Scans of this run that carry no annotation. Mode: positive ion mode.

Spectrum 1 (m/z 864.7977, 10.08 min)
mz: 88.1126 | ab: 55
mz: 551.4995 | ab: 33
mz: 559.4736 | ab: 21
mz: 561.4843 | ab: 64
mz: 563.4984 | ab: 43
mz: 564.5010 | ab: 19
mz: 577.5184 | ab: 42
mz: 599.5043 | ab: 28
mz: 601.5150 | ab: 44
mz: 841.7229 | ab: 21
mz: 844.7441 | ab: 21
mz: 858.7570 | ab: 159
mz: 861.7655 | ab: 999
mz: 864.7863 | ab: 265

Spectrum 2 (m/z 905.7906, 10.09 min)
mz: 102.1279 | ab: 138
mz: 103.1303 | ab: 22
mz: 551.5059 | ab: 63
mz: 561.4884 | ab: 31
mz: 563.4963 | ab: 26
mz: 577.5179 | ab: 62
mz: 599.5062 | ab: 21
mz: 601.5145 | ab: 28
mz: 602.5189 | ab: 14
mz: 841.7263 | ab: 17
mz: 847.7221 | ab: 14
mz: 858.7560 | ab: 101
mz: 861.7653 | ab: 740
mz: 864.7211 | ab: 999

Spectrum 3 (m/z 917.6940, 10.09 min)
mz: 88.1127 | ab: 517
mz: 89.1153 | ab: 72
mz: 561.4868 | ab: 52
mz: 563.5018 | ab: 226
mz: 589.5172 | ab: 58
mz: 602.5217 | ab: 50
mz: 604.5345 | ab: 83
mz: 826.6937 | ab: 73
mz: 861.7619 | ab: 126
mz: 864.7097 | ab: 198
mz: 891.7448 | ab: 63
mz: 905.7448 | ab: 176
mz: 905.8293 | ab: 71
mz: 908.7704 | ab: 999

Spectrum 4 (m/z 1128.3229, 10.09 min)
mz: 299.0607 | ab: 25
mz: 355.0697 | ab: 74
mz: 429.0867 | ab: 75
mz: 503.1065 | ab: 26
mz: 563.5015 | ab: 20
mz: 602.5228 | ab: 32
mz: 603.5399 | ab: 26
mz: 604.5366 | ab: 50
mz: 864.7205 | ab: 23
mz: 905.7763 | ab: 19
mz: 908.7720 | ab: 171
mz: 917.6691 | ab: 47
mz: 917.8309 | ab: 999
mz: 1128.3146 | ab: 727

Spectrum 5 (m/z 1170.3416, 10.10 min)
mz: 239.0953 | ab: 31
mz: 295.1021 | ab: 15
mz: 299.0609 | ab: 46
mz: 355.0704 | ab: 95
mz: 359.0237 | ab: 27
mz: 429.0891 | ab: 122
mz: 503.1081 | ab: 42
mz: 900.7596 | ab: 15
mz: 908.7680 | ab: 121
mz: 917.7021 | ab: 180
mz: 917.8288 | ab: 779
mz: 1128.3177 | ab: 999
mz: 1129.3209 | ab: 48
mz: 1170.3463 | ab: 157

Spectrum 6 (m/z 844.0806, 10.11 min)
mz: 279.1608 | ab: 11
mz: 521.4512 | ab: 18
mz: 523.4633 | ab: 23
mz: 545.4446 | ab: 13
mz: 547.4702 | ab: 298
mz: 549.4821 | ab: 25
mz: 573.4931 | ab: 20
mz: 575.5023 | ab: 999
mz: 577.5217 | ab: 35
mz: 579.5381 | ab: 12
mz: 599.5223 | ab: 14
mz: 809.7009 | ab: 13
mz: 818.7217 | ab: 70
mz: 827.7361 | ab: 11

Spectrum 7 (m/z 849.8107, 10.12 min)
mz: 548.4762 | ab: 330
mz: 549.4805 | ab: 685
mz: 550.4869 | ab: 932
mz: 551.4943 | ab: 999
mz: 552.4973 | ab: 756
mz: 574.4913 | ab: 347
mz: 575.4973 | ab: 988
mz: 576.5012 | ab: 848
mz: 577.5101 | ab: 639
mz: 578.5130 | ab: 541
mz: 602.5245 | ab: 227
mz: 603.5253 | ab: 509
mz: 604.5294 | ab: 521
mz: 832.7392 | ab: 396

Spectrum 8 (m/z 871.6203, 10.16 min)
mz: 509.4561 | ab: 372
mz: 521.4586 | ab: 86
mz: 523.4728 | ab: 174
mz: 535.4727 | ab: 401
mz: 537.4850 | ab: 173
mz: 549.4871 | ab: 387
mz: 552.5007 | ab: 76
mz: 563.5034 | ab: 381
mz: 575.5021 | ab: 93
mz: 577.5185 | ab: 89
mz: 591.5348 | ab: 63
mz: 598.4885 | ab: 66
mz: 599.5031 | ab: 58
mz: 808.7415 | ab: 999

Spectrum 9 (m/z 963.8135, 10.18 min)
mz: 59.0623 | ab: 39
mz: 631.5576 | ab: 13
mz: 878.7538 | ab: 12
mz: 927.7465 | ab: 108
mz: 942.8546 | ab: 999
mz: 953.8139 | ab: 11
mz: 956.7082 | ab: 11
mz: 956.8636 | ab: 936
mz: 963.8127 | ab: 289

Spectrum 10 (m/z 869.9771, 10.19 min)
mz: 88.1147 | ab: 112
mz: 123.1133 | ab: 198
mz: 143.0846 | ab: 143
mz: 184.0675 | ab: 323
mz: 233.1963 | ab: 91
mz: 261.2162 | ab: 385
mz: 264.2704 | ab: 387
mz: 313.2799 | ab: 211
mz: 490.3848 | ab: 528
mz: 551.4983 | ab: 280
mz: 573.4773 | ab: 999
mz: 575.5107 | ab: 572
mz: 597.4778 | ab: 437
mz: 603.5273 | ab: 220

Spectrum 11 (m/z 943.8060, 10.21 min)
mz: 88.1129 | ab: 464
mz: 89.0712 | ab: 28
mz: 89.1158 | ab: 54
mz: 632.5711 | ab: 20
mz: 895.8619 | ab: 22
mz: 903.7456 | ab: 489
mz: 913.7998 | ab: 999
mz: 926.7912 | ab: 21
mz: 940.8350 | ab: 20

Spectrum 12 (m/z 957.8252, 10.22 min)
mz: 102.1284 | ab: 114
mz: 313.2619 | ab: 18
mz: 339.2910 | ab: 26
mz: 575.5078 | ab: 67
mz: 601.5205 | ab: 284
mz: 603.5311 | ab: 145
mz: 625.5208 | ab: 52
mz: 627.5354 | ab: 105
mz: 649.5218 | ab: 168
mz: 651.5395 | ab: 109
mz: 653.5574 | ab: 16
mz: 675.5363 | ab: 57
mz: 931.7791 | ab: 122
mz: 948.8072 | ab: 999

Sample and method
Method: QTOF positive mode
Run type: pooled QC
Dataset: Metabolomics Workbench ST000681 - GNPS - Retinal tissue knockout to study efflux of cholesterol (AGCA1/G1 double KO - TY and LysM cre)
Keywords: Metabolomics Workbench, ST000681, MS analysis
